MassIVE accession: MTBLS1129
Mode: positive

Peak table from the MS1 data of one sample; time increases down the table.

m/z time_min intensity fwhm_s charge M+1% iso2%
806.561 7.58 7.5e3 3 1 36 -
128.061 7.58 5.3e3 3 - - -
203.180 7.58 5.1e3 3 - - -
517.290 7.58 4.8e3 3 - - -
131.085 7.58 4.5e3 3 - - -
816.584 7.58 4.3e3 3 1 47 -
270.279 7.59 2.5e4 3 1 18 -
788.616 7.59 1.0e4 16 - - -
603.532 7.59 7.8e3 43 - - -
245.224 7.59 5.6e3 3 - - -
536.468 7.59 5.4e3 2 - - -
740.481 7.59 5.2e3 4 - - -
627.534 7.59 1.1e4 41 - - -
787.602 7.59 5.8e3 20 - - -
502.330 7.60 8.9e3 4 - - -
731.367 7.60 8.3e3 3 1 37 -
313.273 7.61 8.4e3 3 1 21 -
425.287 7.62 1.9e4 3 1 20 -
472.366 7.62 4.7e3 3 - - -
544.375 7.63 8.2e3 4 1 33 -
472.359 7.63 5.0e3 7 - - -
383.277 7.64 4.3e3 3 - - -
385.181 7.65 4.6e3 3 - - -
387.182 7.65 1.8e4 4 1 22 37
369.208 7.65 1.3e4 3 1 22 -
506.360 7.65 9.1e3 4 1 30 -
546.487 7.65 5.5e3 5 1 35 -
247.167 7.65 4.4e3 5 - - -
149.081 7.66 5.3e3 26 - - -
443.214 7.67 6.6e3 3 - - -
376.318 7.68 1.7e4 4 1 26 -
804.553 7.68 9.8e3 4 - - -
816.587 7.68 8.7e3 3 1 37 29
261.130 7.68 8.2e3 30 - - -
427.304 7.68 6.8e3 53 - - -
193.157 7.68 6.6e3 3 - - -
189.165 7.68 6.5e3 2 - - -
163.147 7.68 4.9e3 2 - - -
787.621 7.68 4.9e3 2 - - -
135.116 7.68 4.2e3 3 - - -
335.165 7.68 2.1e4 4 1 22 -
768.580 7.68 1.2e4 4 1 39 17
437.194 7.68 9.7e3 22 1 21 15
756.540 7.68 8.6e3 3 1 36 -
175.147 7.68 8.1e3 3 - - -
344.243 7.68 7.7e3 4 1 31 19
832.575 7.68 7.3e3 3 - - -
766.568 7.68 7.0e3 4 1 37 -
161.131 7.68 6.9e3 3 - - -
835.664 7.68 6.6e3 3 - - -
147.116 7.68 5.6e3 3 - - -
207.172 7.68 5.5e3 3 - - -
793.544 7.68 5.4e3 3 - - -
741.534 7.68 5.0e3 4 - - -
133.100 7.68 4.9e3 1 - - -
641.379 7.68 4.8e3 4 - - -
359.244 7.68 4.8e3 3 - - -
834.598 7.68 4.7e3 5 - - -
833.648 7.68 4.7e3 4 - - -
303.215 7.68 4.2e3 4 - - -
469.229 7.69 2.1e4 3 - - -
413.266 7.69 1.9e4 17 1 23 -
393.200 7.69 1.8e4 3 1 20 -
806.565 7.69 1.7e4 3 1 34 -
461.185 7.69 1.3e4 3 1 20 -
707.375 7.69 9.5e3 3 - - -
639.391 7.69 9.5e3 3 1 39 -
850.551 7.69 9.3e3 3 1 36 18
790.562 7.69 9.2e3 4 1 37 26
344.239 7.69 7.6e3 5 1 32 19
179.143 7.69 6.5e3 3 - - -
360.222 7.69 6.2e3 3 - - -
876.575 7.69 5.2e3 3 1 40 69
728.566 7.69 4.2e3 2 - - -
341.162 7.69 5.6e3 4 - - -
362.240 7.69 4.4e3 4 - - -
606.558 7.69 4.2e3 9 - - -
626.395 7.70 4.7e3 20 - - -
583.323 7.71 6.8e3 14 - - -
713.444 7.71 4.5e3 18 - - -
133.063 7.71 4.4e3 16 - - -
447.248 7.71 2.5e4 14 - - -
761.585 7.72 1.5e4 51 - - -
494.316 7.72 8.6e3 24 1 19 -
716.549 7.72 1.2e4 3 1 37 -
721.504 7.72 5.1e3 3 1 47 -
353.265 7.72 4.9e3 3 - - -
789.622 7.73 4.9e3 50 - - -
485.360 7.73 2.0e4 3 1 26 -
407.256 7.73 1.7e4 14 1 20 -
400.303 7.73 4.3e3 53 - - -
672.524 7.74 1.8e4 3 1 34 7
343.285 7.74 8.5e3 28 - - -
677.480 7.74 5.9e3 3 1 43 -
448.248 7.74 4.7e3 7 - - -
261.127 7.75 7.7e3 4 - - -
645.299 7.75 4.5e3 16 - - -
623.315 7.76 1.6e4 19 - - -
752.537 7.76 5.1e3 23 - - -
709.494 7.76 4.7e3 13 - - -
425.216 7.77 6.3e3 8 - - -
628.501 7.77 2.5e4 3 1 30 -
633.455 7.77 8.1e3 3 1 39 -
471.333 7.77 4.7e3 13 - - -
624.317 7.77 4.5e3 16 - - -
492.346 7.77 4.5e3 4 - - -
554.317 7.78 6.0e3 4 1 27 -
111.091 7.79 4.5e3 32 - - -
589.428 7.79 9.4e3 3 1 41 -
210.127 7.79 6.4e3 3 - - -
548.303 7.79 4.3e3 3 - - -
574.383 7.80 1.3e4 4 - - -
331.262 7.81 1.5e4 3 1 24 -
375.229 7.81 1.1e4 3 1 21 -
387.181 7.81 4.7e3 3 - - -
339.288 7.82 2.2e4 4 1 22 -
545.400 7.82 1.4e4 3 1 34 8
357.300 7.82 1.1e4 4 1 21 -
379.282 7.82 1.1e4 3 1 21 -
558.353 7.82 2.2e4 4 - - -
518.360 7.82 4.2e3 4 - - -
165.989 7.83 1.1e4 96 - - -
559.365 7.83 7.3e3 5 - - -
580.331 7.83 5.1e3 4 - - -
709.492 7.83 4.7e3 36 - - -
732.604 7.83 5.4e3 31 1 33 -
445.334 7.83 4.4e3 48 - - -
363.182 7.84 1.7e4 3 1 23 39
578.416 7.84 1.2e4 4 1 24 -
665.464 7.84 8.4e3 63 - - -
580.337 7.84 4.8e3 4 - - -
479.392 7.84 4.6e3 3 - - -
626.397 7.84 4.6e3 8 - - -
351.226 7.84 9.0e3 3 1 19 -
289.250 7.84 4.5e3 2 - - -
713.439 7.85 4.4e3 11 - - -
98.961 7.85 1.9e4 26 - - -
452.393 7.85 1.4e4 3 1 26 -
435.368 7.85 1.1e4 3 - - -
473.259 7.85 7.0e3 4 - - -
480.426 7.86 5.1e3 4 1 25 -
391.341 7.87 1.8e4 3 - - -
436.398 7.87 8.8e3 4 - - -
371.103 7.87 6.5e3 3 - - -
355.068 7.87 5.9e3 3 1 33 -
347.314 7.87 5.3e3 3 1 23 -
559.132 7.87 2.6e4 3 1 46 37
392.367 7.87 5.7e3 3 - - -
473.264 7.88 7.5e3 9 - - -
100.510 7.88 5.9e3 26 - - -
384.307 7.88 4.2e3 15 - - -
99.512 7.89 1.3e4 26 - - -
471.328 7.89 4.4e3 3 - - -
100.956 7.89 7.5e3 26 - - -
69.994 7.89 4.2e3 32 - - -
140.996 7.90 1.4e4 73 - - -
91.504 7.90 1.7e4 26 - - -
428.339 7.90 1.0e4 2 - - -
665.472 7.90 7.9e3 3 - - -
184.985 7.91 1.6e4 29 - - -
472.361 7.91 1.1e4 17 - - -
516.384 7.91 6.7e3 13 1 41 -
167.987 7.91 4.8e3 81 - - -
143.959 7.92 9.9e3 25 - - -
186.980 7.92 6.0e3 30 - - -
111.091 7.92 4.9e3 8 - - -
261.130 7.93 9.8e3 9 - - -
145.953 7.93 4.3e3 24 - - -
328.320 7.93 1.2e4 3 1 18 -
142.988 7.94 5.9e3 26 - - -
236.070 7.94 5.5e3 8 - - -
428.334 7.95 1.1e4 9 - - -
667.557 7.95 7.7e3 3 1 43 -
626.404 7.96 4.4e3 2 - - -
604.434 7.96 4.9e3 13 - - -
516.576 7.96 4.4e3 3 - - -
494.586 7.97 2.7e4 3 1 5 -
322.346 7.97 7.4e3 4 1 25 -
473.299 7.98 9.9e3 3 - - -
536.403 7.98 5.5e3 2 - - -
236.073 7.99 5.3e3 3 - - -
626.394 7.99 4.4e3 1 - - -
786.598 8.00 1.8e4 52 - - -
389.196 8.00 1.7e4 3 1 26 38
558.330 8.00 5.9e3 4 - - -
220.026 8.00 4.2e3 4 - - -
125.984 8.01 2.5e4 1 - - -
393.212 8.01 1.1e4 2 - - -
256.262 8.01 1.0e4 2 - - -
241.880 8.01 6.8e3 2 - - -
520.607 8.01 2.4e4 3 - - -
377.241 8.01 2.3e4 3 1 20 -
499.315 8.01 8.0e3 4 1 27 -
348.360 8.01 6.4e3 4 1 27 -
387.199 8.01 5.5e3 3 - - -
445.230 8.01 4.5e3 2 - - -
518.357 8.02 1.5e4 5 1 21 -
562.419 8.02 1.2e4 4 1 31 -
497.378 8.02 5.5e3 6 - - -
584.401 8.02 4.9e3 3 1 33 -
466.534 8.02 4.3e3 4 - - -
731.603 8.02 1.3e4 46 1 48 -
788.618 8.02 1.1e4 28 - - -
758.567 8.02 1.1e4 50 - - -
184.072 8.02 7.3e3 54 - - -
406.534 8.02 5.6e3 3 - - -
460.270 8.02 4.9e3 8 1 37 -
422.301 8.03 1.1e4 6 1 21 12
544.368 8.03 9.0e3 6 - - -
787.602 8.03 6.9e3 23 - - -
560.405 8.03 1.9e4 6 1 36 -
247.167 8.04 4.9e3 3 - - -
104.106 8.07 1.8e4 6 1 6 -
675.542 8.07 9.4e3 13 - - -
730.568 8.08 6.7e3 4 - - -
393.219 8.08 4.4e3 4 - - -
349.185 8.08 4.1e3 3 - - -
395.220 8.08 1.6e4 3 1 22 38
197.172 8.09 2.4e4 117 - - -
471.332 8.09 4.7e3 14 - - -
686.541 8.10 1.0e4 3 1 36 11
196.314 8.10 6.6e3 64 - - -
691.495 8.10 5.2e3 3 1 50 23
428.339 8.10 5.5e3 3 - - -
590.354 8.12 1.4e4 4 - - -
642.514 8.12 1.3e4 3 1 37 16
588.435 8.12 7.2e3 4 - - -
339.287 8.13 1.3e4 13 1 22 -
450.290 8.13 1.0e4 70 - - -
647.468 8.13 8.1e3 3 - - -
519.303 8.13 6.4e3 3 - - -
265.253 8.13 2.4e4 2 1 21 -
610.420 8.13 1.1e4 3 - - -
301.074 8.13 1.1e4 11 - - -
548.389 8.13 8.4e3 6 - - -
794.596 8.13 5.2e3 13 - - -
806.564 8.14 2.5e4 3 1 28 -
361.235 8.14 2.1e4 64 1 23 -
380.210 8.14 1.9e4 4 1 20 33
804.550 8.14 1.6e4 3 1 36 -
768.581 8.14 1.5e4 3 1 39 16
681.577 8.14 1.5e4 3 1 40 -
816.585 8.14 1.3e4 3 1 41 27
850.550 8.14 9.8e3 4 1 42 21
563.233 8.14 9.1e3 3 - - -
666.480 8.14 9.0e3 5 - - -
766.570 8.14 8.8e3 4 1 40 -
725.830 8.14 8.3e3 2 - - -
463.203 8.14 6.7e3 3 1 23 -
741.533 8.14 6.6e3 4 - - -
834.597 8.14 6.1e3 3 - - -
247.241 8.14 5.8e3 2 - - -
752.537 8.14 5.6e3 8 - - -
713.441 8.14 5.3e3 9 - - -
833.649 8.14 5.2e3 4 - - -
876.572 8.14 5.1e3 3 1 50 69
341.178 8.14 4.7e3 4 - - -
218.148 8.14 4.5e3 12 - - -
828.538 8.14 4.4e3 3 1 32 -
283.261 8.14 4.3e3 3 - - -
723.538 8.14 2.0e4 3 1 45 -
625.391 8.14 1.8e4 45 1 34 9
598.486 8.14 1.8e4 3 1 36 11
756.543 8.14 1.3e4 3 1 36 -
603.441 8.14 1.2e4 3 1 50 -
790.564 8.14 1.2e4 3 1 38 -
832.577 8.14 1.1e4 3 - - -
437.193 8.14 9.8e3 17 1 26 -
327.225 8.14 8.5e3 3 1 24 -
793.548 8.14 8.4e3 3 - - -
835.662 8.14 7.6e3 3 1 51 32
469.232 8.14 7.0e3 3 - - -
378.209 8.14 6.8e3 4 1 25 -
337.103 8.14 6.3e3 47 - - -
158.152 8.14 4.2e3 85 - - -
643.255 8.14 4.1e3 5 - - -
651.564 8.15 9.6e3 3 1 38 12
136.020 8.15 6.6e3 166 - - -
557.218 8.15 4.1e3 10 - - -
812.527 8.16 6.9e3 4 1 40 -
433.271 8.17 2.5e4 15 - - -
554.461 8.17 2.2e4 3 1 25 7
559.416 8.17 1.7e4 3 - - -
512.502 8.17 5.8e3 4 1 35 -
719.628 8.17 4.8e3 4 1 52 -
220.026 8.17 4.8e3 3 - - -
515.391 8.18 2.5e4 3 - - -
612.435 8.18 1.7e4 4 - - -
194.153 8.19 1.9e4 163 - - -
510.436 8.19 1.8e4 3 1 31 -
365.300 8.19 7.3e3 3 - - -
516.387 8.19 9.9e3 14 1 26 -
590.454 8.20 2.2e4 4 1 29 -
466.409 8.20 1.1e4 3 1 32 -
428.337 8.21 1.5e4 18 - - -
450.410 8.21 5.8e3 3 1 31 -
354.284 8.21 7.9e3 93 - - -
787.602 8.21 4.5e3 13 - - -
261.130 8.22 1.1e4 15 - - -
494.566 8.22 1.0e4 3 1 35 -
384.310 8.22 9.0e3 5 - - -
701.553 8.22 5.5e3 8 - - -
421.235 8.22 4.9e3 3 - - -
383.203 8.22 1.5e4 28 - - -
434.273 8.22 5.6e3 14 - - -
199.037 8.23 4.1e3 3 - - -
489.360 8.23 7.8e3 76 - - -
247.167 8.23 5.5e3 5 - - -
460.268 8.24 4.2e3 13 - - -
570.363 8.24 6.1e3 3 1 39 29
280.098 8.24 4.9e3 6 - - -
570.357 8.25 6.2e3 3 1 38 29
701.558 8.25 6.0e3 12 - - -
568.565 8.26 4.4e3 4 1 39 -
610.575 8.28 5.9e3 3 1 33 -
220.023 8.29 5.7e3 7 - - -
319.300 8.29 4.7e3 3 1 22 -
230.138 8.29 4.2e3 2 - - -
229.140 8.30 1.1e4 22 - - -
359.239 8.30 8.4e3 55 - - -
247.167 8.30 6.2e3 3 - - -
788.617 8.31 5.1e3 9 - - -
220.026 8.31 5.2e3 5 - - -
284.295 8.32 6.4e3 3 - - -
357.137 8.36 8.4e3 73 1 23 -
384.306 8.36 4.5e3 18 - - -
341.305 8.36 8.9e3 3 1 25 -
474.262 8.37 5.5e3 3 - - -
633.150 8.38 1.0e4 2 1 59 43
686.436 8.38 5.1e3 14 - - -
425.214 8.39 1.5e4 57 - - -
280.095 8.39 5.2e3 13 - - -
248.055 8.39 4.4e3 12 - - -
685.434 8.40 1.1e4 14 - - -
149.081 8.40 6.0e3 52 - - -
220.023 8.41 6.2e3 7 - - -
522.596 8.41 1.2e4 4 1 45 10
708.504 8.43 2.0e4 16 1 40 11
663.451 8.43 1.6e4 14 - - -
230.138 8.44 4.6e3 6 - - -
406.264 8.44 7.9e3 21 - - -
776.585 8.44 6.4e3 3 - - -
781.543 8.44 4.4e3 3 - - -
236.070 8.45 6.7e3 29 - - -
732.560 8.46 1.4e4 3 1 38 -
737.515 8.46 6.0e3 3 1 41 -
425.211 8.47 1.4e4 3 - - -
220.026 8.47 6.0e3 4 - - -
688.535 8.48 1.9e4 4 1 41 10
693.489 8.48 1.0e4 4 1 39 11
649.463 8.49 2.0e4 4 1 35 9
164.117 8.49 4.6e3 146 - - -
644.508 8.50 2.3e4 4 1 36 8
284.294 8.51 2.5e4 2 - - -
209.200 8.51 2.1e4 2 - - -
332.330 8.51 1.7e4 2 - - -
312.325 8.51 1.4e4 2 - - -
241.883 8.51 1.1e4 2 - - -
167.992 8.51 6.6e3 1 - - -
393.225 8.51 4.8e3 2 - - -
628.513 8.51 6.3e3 4 1 39 -
473.358 8.52 2.4e4 3 1 24 -
600.481 8.52 2.1e4 4 1 38 -
556.456 8.52 2.0e4 3 1 33 7
540.462 8.52 1.2e4 4 1 35 9
584.487 8.52 1.1e4 4 1 42 9
427.303 8.52 7.0e3 24 - - -
512.429 8.52 6.7e3 4 1 32 -
245.099 8.52 4.2e3 11 - - -
229.139 8.53 1.3e4 35 - - -
137.106 8.53 5.1e3 26 - - -
349.182 8.54 5.0e3 52 - - -
230.141 8.54 4.6e3 4 - - -
428.332 8.55 8.3e3 7 - - -
248.055 8.55 4.5e3 7 - - -
226.952 8.55 4.2e3 17 - - -
247.163 8.56 6.5e3 16 - - -
158.963 8.56 5.8e3 37 - - -
137.108 8.56 4.5e3 2 - - -
149.023 8.59 1.7e4 4 - - -
429.239 8.59 1.1e4 4 1 26 11
413.633 8.59 9.0e3 2 1 8 -
121.028 8.59 4.7e3 4 - - -
167.033 8.59 4.3e3 4 - - -
248.055 8.60 5.0e3 4 - - -
234.040 8.61 2.2e4 59 - - -
280.095 8.61 4.1e3 3 - - -
220.023 8.63 7.1e3 20 - - -
550.626 8.63 8.0e3 5 1 44 -
359.239 8.64 7.7e3 21 - - -
401.338 8.64 5.9e3 3 - - -
230.141 8.64 4.5e3 6 - - -
261.130 8.64 1.5e4 26 - - -
459.302 8.66 9.8e3 3 - - -
481.282 8.66 6.3e3 3 1 35 -
403.242 8.66 4.5e3 3 - - -
427.297 8.66 4.5e3 4 - - -
504.361 8.67 8.0e3 4 - - -
403.236 8.67 4.4e3 4 1 30 -
149.081 8.69 5.8e3 114 - - -
